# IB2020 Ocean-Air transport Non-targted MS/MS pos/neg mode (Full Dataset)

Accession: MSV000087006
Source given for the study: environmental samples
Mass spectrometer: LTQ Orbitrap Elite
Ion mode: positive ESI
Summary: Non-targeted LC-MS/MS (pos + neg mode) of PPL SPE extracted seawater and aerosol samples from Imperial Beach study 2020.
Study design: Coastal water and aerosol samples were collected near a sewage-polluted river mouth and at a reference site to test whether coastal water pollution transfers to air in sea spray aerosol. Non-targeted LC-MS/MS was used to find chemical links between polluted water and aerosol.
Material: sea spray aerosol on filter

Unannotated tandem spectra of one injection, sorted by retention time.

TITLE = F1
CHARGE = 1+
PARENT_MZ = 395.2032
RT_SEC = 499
#peak_mz|Abundance
99.044|27
109.101|24
165.091|34
177.091|28
193.084|24
209.079|26
223.094|38
225.110|28
251.054|24
251.126|25
277.179|25
291.159|34
291.193|40
307.153|27
335.184|47
359.184|47
384.001|50
395.204|999

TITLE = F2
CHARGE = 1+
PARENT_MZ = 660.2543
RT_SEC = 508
#peak_mz|Abundance
92.082|38
124.888|36
162.968|35
213.113|53
227.127|999
228.132|40
241.145|84
263.042|34
264.039|298
265.918|49
282.051|74
302.057|71
319.068|37
320.066|138
325.974|33
416.124|330
472.149|309
490.160|92

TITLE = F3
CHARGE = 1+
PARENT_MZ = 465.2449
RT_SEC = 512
#peak_mz|Abundance
177.089|54
181.085|49
193.085|72
221.115|74
223.093|69
237.109|54
249.111|53
249.148|49
251.090|49
251.126|52
277.142|57
277.177|48
293.135|56
340.285|50
347.217|49
361.199|117
405.225|89
465.249|999

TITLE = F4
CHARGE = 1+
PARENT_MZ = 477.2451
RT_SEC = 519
#peak_mz|Abundance
95.085|51
123.080|43
209.078|41
221.113|45
233.113|47
235.092|43
237.110|51
249.109|62
261.145|48
263.126|50
279.119|46
291.156|45
307.148|45
373.196|56
373.232|53
389.265|64
417.220|42
477.239|999

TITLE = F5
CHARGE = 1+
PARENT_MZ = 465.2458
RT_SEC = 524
#peak_mz|Abundance
107.086|44
123.080|46
151.074|43
193.083|49
207.098|47
221.115|58
235.131|42
237.073|44
237.110|70
249.145|48
251.087|44
251.124|47
309.130|45
361.196|74
361.234|60
405.223|58
429.226|54
465.243|999

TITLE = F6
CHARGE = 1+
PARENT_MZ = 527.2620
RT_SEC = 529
#peak_mz|Abundance
83.049|90
93.069|62
109.064|97
111.080|64
123.080|101
125.059|83
125.095|88
135.080|58
139.037|66
153.089|64
167.028|58
219.098|103
221.985|59
239.086|69
246.087|67
265.103|88
380.171|65
527.256|999

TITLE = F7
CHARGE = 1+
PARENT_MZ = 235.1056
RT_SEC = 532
#peak_mz|Abundance
111.053|197
151.039|513
152.042|27
235.106|999

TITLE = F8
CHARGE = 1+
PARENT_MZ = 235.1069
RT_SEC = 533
#peak_mz|Abundance
111.053|174
151.039|461
152.042|15
235.106|999

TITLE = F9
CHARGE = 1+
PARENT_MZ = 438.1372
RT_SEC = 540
#peak_mz|Abundance
275.120|37
335.170|55
392.105|66
397.109|89
410.116|348
415.122|900
433.133|999
438.138|217

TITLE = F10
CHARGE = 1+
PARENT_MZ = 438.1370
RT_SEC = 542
#peak_mz|Abundance
219.056|50
233.072|67
274.112|44
275.120|93
313.028|41
327.045|43
335.171|30
354.069|73
392.104|122
397.110|105
410.116|808
415.122|913
433.133|999
438.139|206

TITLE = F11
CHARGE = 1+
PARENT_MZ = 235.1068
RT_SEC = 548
#peak_mz|Abundance
111.053|171
151.039|459
217.158|18
235.106|999

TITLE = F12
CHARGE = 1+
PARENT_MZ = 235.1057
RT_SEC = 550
#peak_mz|Abundance
111.053|163
151.039|445
217.158|17
235.106|999

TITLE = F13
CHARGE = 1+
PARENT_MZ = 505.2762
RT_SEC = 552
#peak_mz|Abundance
111.080|39
150.092|39
173.784|58
207.099|81
212.272|42
219.138|55
223.094|60
237.110|43
239.090|63
261.147|39
277.141|101
305.175|40
317.902|40
319.189|44
386.384|39
445.295|44
451.478|40
505.270|999

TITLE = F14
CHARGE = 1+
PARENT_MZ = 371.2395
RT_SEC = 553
#peak_mz|Abundance
95.085|610
109.065|522
109.101|503
111.080|528
123.081|731
153.128|454
159.117|525
231.084|999
245.116|456
268.266|526
312.150|684
330.160|537
333.203|723
335.184|639
353.175|769
353.210|656
353.248|949
359.999|627

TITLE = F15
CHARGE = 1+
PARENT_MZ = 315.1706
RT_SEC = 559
#peak_mz|Abundance
114.961|31
153.102|31
154.108|327
170.085|659
186.165|31
315.170|999

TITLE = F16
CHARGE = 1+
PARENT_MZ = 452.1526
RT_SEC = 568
#peak_mz|Abundance
247.089|34
288.128|33
289.136|59
349.187|38
368.085|36
406.121|90
411.125|102
424.132|504
429.137|921
447.148|999
452.153|203

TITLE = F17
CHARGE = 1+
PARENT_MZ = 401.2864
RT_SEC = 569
#peak_mz|Abundance
59.041|368
81.070|732
87.103|365
96.071|563
107.085|434
121.100|629
123.080|663
125.095|999
129.053|612
137.096|456
151.075|351
153.091|404
159.115|630
166.832|432
185.133|416
215.143|403
383.219|674
383.255|766

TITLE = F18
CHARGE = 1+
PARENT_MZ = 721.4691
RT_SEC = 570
#peak_mz|Abundance
105.076|29
135.962|30
221.115|29
224.068|30
285.127|31
495.328|185
590.730|39
721.471|999

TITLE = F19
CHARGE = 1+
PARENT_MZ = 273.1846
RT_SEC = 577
#peak_mz|Abundance
255.174|230
273.185|999

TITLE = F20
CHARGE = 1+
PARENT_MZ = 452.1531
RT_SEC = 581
#peak_mz|Abundance
205.041|58
219.059|48
289.136|72
298.008|48
299.015|59
358.064|80
368.087|58
382.085|70
396.100|40
406.121|181
424.132|999
429.137|112
447.147|120

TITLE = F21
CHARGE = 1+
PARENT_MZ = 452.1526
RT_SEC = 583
#peak_mz|Abundance
189.015|32
197.937|32
205.042|62
207.099|42
219.061|62
289.137|80
298.008|49
339.039|31
358.064|73
368.083|62
370.102|30
382.086|64
406.121|146
424.131|999
429.138|139
447.147|150
450.289|32
452.149|35

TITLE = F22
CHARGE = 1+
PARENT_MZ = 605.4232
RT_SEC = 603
#peak_mz|Abundance
93.022|19
109.101|16
123.117|16
133.901|17
149.958|18
181.084|17
197.227|15
233.938|17
247.168|17
252.791|19
281.829|17
305.172|15
319.186|18
337.170|17
361.946|18
366.967|17
496.986|16
605.426|999

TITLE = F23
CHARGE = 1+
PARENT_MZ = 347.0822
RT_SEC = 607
#peak_mz|Abundance
81.070|14
95.085|16
109.101|22
121.101|11
123.081|22
123.117|18
125.060|11
125.877|10
137.132|14
149.096|11
149.132|14
163.076|10
173.095|11
251.141|14
315.195|11
329.175|18
329.248|32
347.082|999

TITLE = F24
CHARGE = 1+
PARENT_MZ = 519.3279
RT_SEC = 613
#peak_mz|Abundance
109.101|86
149.095|52
182.163|68
200.900|51
264.166|68
303.786|55
373.307|169
405.299|68
429.061|59
487.680|62
491.493|85
501.331|60
519.327|999

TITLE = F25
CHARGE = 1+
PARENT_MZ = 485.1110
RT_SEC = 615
#peak_mz|Abundance
88.872|103
124.917|98
133.100|111
151.145|97
155.016|103
185.777|102
197.837|116
218.035|112
282.793|118
338.947|94
339.775|116
356.927|121
428.773|102
485.111|999

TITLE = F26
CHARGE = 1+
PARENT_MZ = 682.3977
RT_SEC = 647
#peak_mz|Abundance
109.101|40
153.090|32
165.031|79
241.064|35
297.124|74
353.187|999
525.218|164
581.277|580
637.340|635

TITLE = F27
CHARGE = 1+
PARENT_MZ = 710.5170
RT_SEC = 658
#peak_mz|Abundance
227.200|40
440.204|66
441.206|65
495.264|160
496.268|753
497.271|788
551.324|72
552.330|619
553.333|999
608.391|148
609.396|446
665.450|53

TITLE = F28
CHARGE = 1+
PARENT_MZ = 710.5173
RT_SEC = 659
#peak_mz|Abundance
73.976|32
108.992|31
123.039|38
187.059|33
199.134|50
440.204|55
441.209|66
495.263|183
496.269|600
497.272|753
551.330|50
552.331|579
553.334|999
566.776|33
585.430|31
608.391|149
609.398|352
665.453|43

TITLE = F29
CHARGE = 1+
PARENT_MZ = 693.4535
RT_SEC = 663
#peak_mz|Abundance
60.062|56
69.045|118
123.117|92
124.890|51
135.161|52
187.072|51
190.034|56
195.888|52
211.094|231
227.128|59
260.158|51
428.847|54
437.216|329
483.368|90
505.350|590
563.427|60
644.736|52
693.461|999

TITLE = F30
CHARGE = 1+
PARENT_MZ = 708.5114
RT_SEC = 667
#peak_mz|Abundance
69.045|35
81.070|37
439.203|104
495.264|969
551.327|999
607.390|370
663.450|47

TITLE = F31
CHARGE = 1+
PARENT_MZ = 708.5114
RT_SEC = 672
#peak_mz|Abundance
151.803|40
227.199|37
439.199|84
495.264|959
546.764|31
551.327|999
607.390|338

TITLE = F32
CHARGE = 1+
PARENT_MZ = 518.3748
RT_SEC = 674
#peak_mz|Abundance
50.031|36
52.902|30
55.031|31
91.872|40
109.029|38
144.028|34
175.221|38
179.977|33
206.868|45
258.935|36
298.837|45
361.192|495
388.137|37
417.254|378
473.314|139
489.302|43
518.368|999

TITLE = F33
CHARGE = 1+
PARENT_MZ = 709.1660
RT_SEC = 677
#peak_mz|Abundance
130.835|24
167.108|24
172.101|24
294.004|23
332.390|24
383.205|26
407.817|23
434.066|23
495.263|43
496.267|77
551.323|48
552.331|105
562.047|25
575.148|22
608.392|37
620.447|24
681.142|24
709.165|999

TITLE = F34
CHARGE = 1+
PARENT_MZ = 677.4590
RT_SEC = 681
#peak_mz|Abundance
93.057|68
134.867|67
148.167|58
172.011|69
172.181|56
173.940|57
195.099|145
211.093|72
256.842|72
336.089|57
421.215|228
467.372|112
489.352|208
495.688|89
505.347|174
677.463|999

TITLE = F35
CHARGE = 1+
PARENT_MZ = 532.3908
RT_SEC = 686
#peak_mz|Abundance
106.985|31
140.850|35
191.090|30
192.117|32
198.969|34
229.009|33
319.146|55
375.208|999
391.391|37
431.270|845
487.332|213
496.750|36

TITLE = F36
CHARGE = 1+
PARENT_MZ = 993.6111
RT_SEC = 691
#peak_mz|Abundance
61.892|45
72.100|49
73.929|53
80.039|51
106.073|54
181.196|62
230.760|48
295.223|57
313.238|103
419.870|56
481.278|209
535.320|195
543.373|51
681.368|153
733.061|51
941.939|54
956.943|60
993.608|999

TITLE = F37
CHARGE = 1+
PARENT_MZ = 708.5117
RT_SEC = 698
#peak_mz|Abundance
103.081|32
109.150|34
141.114|33
210.254|35
265.304|31
267.096|38
343.005|34
439.201|62
473.214|37
495.264|977
500.964|37
506.277|33
551.327|999
569.734|50
607.391|366
700.277|36

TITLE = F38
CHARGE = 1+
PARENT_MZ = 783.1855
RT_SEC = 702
#peak_mz|Abundance
64.962|26
87.096|27
124.126|33
258.015|28
270.986|57
273.179|32
327.303|30
377.458|33
474.246|29
476.087|32
482.728|30
555.219|358
587.458|36
783.183|999

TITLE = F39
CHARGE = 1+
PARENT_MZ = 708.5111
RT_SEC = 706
#peak_mz|Abundance
89.060|39
154.944|43
190.109|40
216.833|35
269.284|38
375.182|40
379.978|42
388.694|43
407.493|62
439.203|79
495.264|928
514.963|40
551.327|999
582.905|40
607.388|305
653.961|39

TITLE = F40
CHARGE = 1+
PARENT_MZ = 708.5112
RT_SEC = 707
#peak_mz|Abundance
89.060|38
108.075|30
199.806|31
334.363|33
391.006|37
401.723|32
439.204|99
465.141|36
476.656|34
495.265|997
551.327|999
605.235|31
607.390|304
663.445|32

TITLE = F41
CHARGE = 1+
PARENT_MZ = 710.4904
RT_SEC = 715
#peak_mz|Abundance
199.169|35
439.203|31
479.234|224
495.262|107
497.244|363
535.297|733
551.329|32
552.329|33
553.307|397
591.359|999
609.367|95
647.422|819

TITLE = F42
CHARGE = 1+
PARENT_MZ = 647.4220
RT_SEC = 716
#peak_mz|Abundance
70.930|27
72.890|26
119.886|29
139.867|30
216.894|35
220.180|29
245.268|30
249.021|32
371.719|27
423.171|29
460.127|30
473.474|27
479.230|117
535.298|340
566.921|28
581.377|31
591.357|252
647.418|999

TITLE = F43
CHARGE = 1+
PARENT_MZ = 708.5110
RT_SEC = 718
#peak_mz|Abundance
227.200|999
439.202|60
495.265|679
551.327|600
607.390|160

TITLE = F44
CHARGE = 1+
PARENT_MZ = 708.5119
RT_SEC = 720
#peak_mz|Abundance
55.939|32
85.976|30
129.087|43
202.151|36
227.200|191
439.203|86
450.831|30
495.265|999
551.328|960
607.389|337
663.450|78

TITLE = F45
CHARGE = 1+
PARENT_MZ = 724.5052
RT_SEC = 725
#peak_mz|Abundance
493.251|144
495.264|123
549.311|870
551.327|105
567.321|31
605.374|999
607.387|50
661.435|384
679.438|38

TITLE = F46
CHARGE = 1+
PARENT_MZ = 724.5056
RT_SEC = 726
#peak_mz|Abundance
439.202|131
455.196|51
493.245|42
495.265|322
511.259|856
529.271|50
549.309|69
551.327|168
567.322|999
585.335|55
605.373|64
623.384|373
661.427|34
679.450|61

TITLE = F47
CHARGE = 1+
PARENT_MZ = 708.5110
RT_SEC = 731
#peak_mz|Abundance
227.201|58
321.909|45
322.078|32
335.835|33
439.204|90
485.928|30
495.265|999
551.327|913
607.390|307
663.457|33

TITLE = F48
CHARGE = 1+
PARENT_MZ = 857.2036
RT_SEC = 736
#peak_mz|Abundance
62.897|16
152.065|18
197.834|17
263.236|18
479.481|18
496.770|17
626.605|21
807.887|19
857.203|999

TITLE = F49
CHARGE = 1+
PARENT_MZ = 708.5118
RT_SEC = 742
#peak_mz|Abundance
59.938|35
93.933|31
127.123|32
296.062|35
342.414|37
439.200|91
495.264|999
551.327|962
607.389|358
657.882|31
690.837|31

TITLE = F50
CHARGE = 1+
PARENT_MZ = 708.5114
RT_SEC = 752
#peak_mz|Abundance
68.879|32
93.120|36
128.122|30
133.087|35
137.914|32
278.875|33
285.823|30
308.052|30
309.670|32
319.723|33
341.846|35
420.401|31
439.202|109
495.265|908
551.327|999
607.388|376
688.701|33

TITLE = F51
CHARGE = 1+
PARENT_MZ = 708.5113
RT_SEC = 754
#peak_mz|Abundance
345.915|31
348.201|34
439.196|68
469.276|30
485.688|31
495.264|999
551.327|952
607.388|295

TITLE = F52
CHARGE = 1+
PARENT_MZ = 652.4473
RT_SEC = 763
#peak_mz|Abundance
381.836|31
439.200|118
495.264|999
551.326|473
607.382|65

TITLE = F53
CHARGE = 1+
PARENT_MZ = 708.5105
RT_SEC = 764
#peak_mz|Abundance
149.964|33
157.863|31
176.178|31
272.064|34
328.213|33
329.999|32
376.196|32
439.202|106
486.919|31
495.264|999
551.326|979
604.511|32
607.389|387
663.448|51
683.373|37
699.165|32

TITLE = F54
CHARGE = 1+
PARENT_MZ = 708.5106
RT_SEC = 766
#peak_mz|Abundance
76.053|31
151.820|33
189.946|31
439.202|47
495.265|999
551.328|975
567.419|33
591.399|32
607.389|360
663.444|53

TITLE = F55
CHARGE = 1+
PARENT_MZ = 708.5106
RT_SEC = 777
#peak_mz|Abundance
105.056|32
116.135|31
150.135|31
155.977|34
194.819|34
227.201|32
275.754|32
302.851|33
381.076|34
439.200|51
495.265|969
513.424|31
551.327|999
607.389|336
644.851|31
663.453|53

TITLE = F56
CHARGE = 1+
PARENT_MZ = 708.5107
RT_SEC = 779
#peak_mz|Abundance
439.196|94
495.265|999
495.321|31
551.327|818
607.387|246

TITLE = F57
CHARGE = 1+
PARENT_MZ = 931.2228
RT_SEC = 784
#peak_mz|Abundance
58.979|31
64.079|33
98.880|31
109.981|32
112.968|27
307.673|50
423.708|34
427.386|33
526.033|38
544.179|34
690.136|37
704.163|35
728.858|33
827.584|37
931.222|999

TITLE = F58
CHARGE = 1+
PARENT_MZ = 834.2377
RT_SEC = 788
#peak_mz|Abundance
91.057|259
149.044|173
167.055|526
225.043|277
239.094|865
240.094|246
241.091|177
285.007|198
299.061|999
300.062|330
301.059|358
355.069|759
356.069|370
357.067|565
359.027|439
360.023|182
361.025|265
373.078|157

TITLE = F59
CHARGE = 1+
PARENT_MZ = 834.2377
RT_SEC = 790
#peak_mz|Abundance
91.057|286
149.044|164
167.055|603
225.042|323
239.094|855
240.096|260
241.091|225
285.009|182
299.061|999
300.061|350
301.057|368
355.069|739
356.070|360
357.066|511
359.027|503
360.029|199
361.024|251
373.080|150

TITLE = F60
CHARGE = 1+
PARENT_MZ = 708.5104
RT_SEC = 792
#peak_mz|Abundance
73.105|34
88.970|36
118.014|33
149.191|32
179.088|32
241.156|31
242.923|36
253.074|33
253.320|33
284.117|32
401.699|33
439.201|83
482.100|40
495.264|999
548.475|36
551.327|936
607.389|383
663.446|40

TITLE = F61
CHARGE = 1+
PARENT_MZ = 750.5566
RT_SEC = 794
#peak_mz|Abundance
73.906|59
85.932|58
159.868|64
177.179|61
184.849|65
210.164|72
327.078|226
407.992|67
408.044|62
419.312|58
453.217|848
573.428|60
579.359|999
586.333|90
649.277|71
705.499|628
719.491|63
725.630|72

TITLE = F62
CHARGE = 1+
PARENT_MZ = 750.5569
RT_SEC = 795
#peak_mz|Abundance
129.958|59
159.073|65
313.199|71
323.289|62
327.080|184
327.240|60
367.745|59
436.016|66
438.454|68
453.218|626
546.402|58
579.358|999
704.200|73
705.496|545

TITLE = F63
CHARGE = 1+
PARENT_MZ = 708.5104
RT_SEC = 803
#peak_mz|Abundance
52.028|30
215.873|33
235.269|40
287.901|32
327.819|34
341.943|34
381.769|37
439.201|109
495.265|999
551.327|879
607.390|351
663.449|56

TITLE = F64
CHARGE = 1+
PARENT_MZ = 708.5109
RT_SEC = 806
#peak_mz|Abundance
103.134|32
179.066|34
317.919|37
322.901|31
327.860|37
368.195|37
376.267|30
439.199|76
458.010|32
492.787|35
495.264|999
551.327|998
556.504|33
571.085|33
607.388|343
663.447|35
694.015|33

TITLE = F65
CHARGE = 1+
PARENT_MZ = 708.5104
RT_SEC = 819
#peak_mz|Abundance
76.932|32
220.224|32
241.846|32
302.190|33
304.709|34
306.356|34
322.329|36
345.380|35
439.200|64
495.264|999
548.551|34
551.326|856
607.387|326

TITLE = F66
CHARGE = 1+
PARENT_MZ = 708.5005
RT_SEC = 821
#peak_mz|Abundance
55.006|30
59.942|34
84.872|35
98.036|34
106.043|36
113.084|38
300.111|43
439.201|101
441.422|39
495.264|995
551.327|999
607.389|420

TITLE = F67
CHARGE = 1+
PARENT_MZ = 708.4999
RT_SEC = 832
#peak_mz|Abundance
68.899|31
77.019|37
101.067|37
122.081|38
187.863|31
223.824|32
256.721|35
260.266|37
277.216|35
358.903|38
366.146|34
437.194|33
478.691|38
495.264|999
551.326|916
607.388|332
619.927|41
663.450|65

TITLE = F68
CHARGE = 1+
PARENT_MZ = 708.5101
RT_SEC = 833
#peak_mz|Abundance
54.019|36
76.932|33
101.106|35
117.898|49
145.833|34
172.926|39
219.804|39
340.248|33
378.044|35
439.201|107
444.067|61
484.055|34
495.264|966
551.327|999
607.386|380
640.325|36
665.756|36
684.398|37

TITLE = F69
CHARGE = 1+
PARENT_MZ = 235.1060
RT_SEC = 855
#peak_mz|Abundance
111.053|164
113.963|16
131.974|32
151.039|500
211.928|21
217.123|15
226.893|25
235.106|999

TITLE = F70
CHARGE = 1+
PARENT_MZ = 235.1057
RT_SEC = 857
#peak_mz|Abundance
111.053|179
131.974|32
151.039|497
211.928|21
226.894|15
235.106|999

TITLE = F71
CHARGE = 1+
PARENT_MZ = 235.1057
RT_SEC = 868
#peak_mz|Abundance
111.053|167
113.963|15
131.974|20
151.039|472
235.106|999

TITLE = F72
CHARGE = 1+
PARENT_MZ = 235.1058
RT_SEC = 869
#peak_mz|Abundance
111.053|163
131.973|20
151.039|461
235.106|999

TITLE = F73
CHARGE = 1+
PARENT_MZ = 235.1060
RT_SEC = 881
#peak_mz|Abundance
111.053|181
131.974|20
151.039|525
235.106|999

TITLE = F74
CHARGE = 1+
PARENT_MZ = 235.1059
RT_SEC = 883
#peak_mz|Abundance
111.053|152
151.039|460
217.123|15
235.106|999
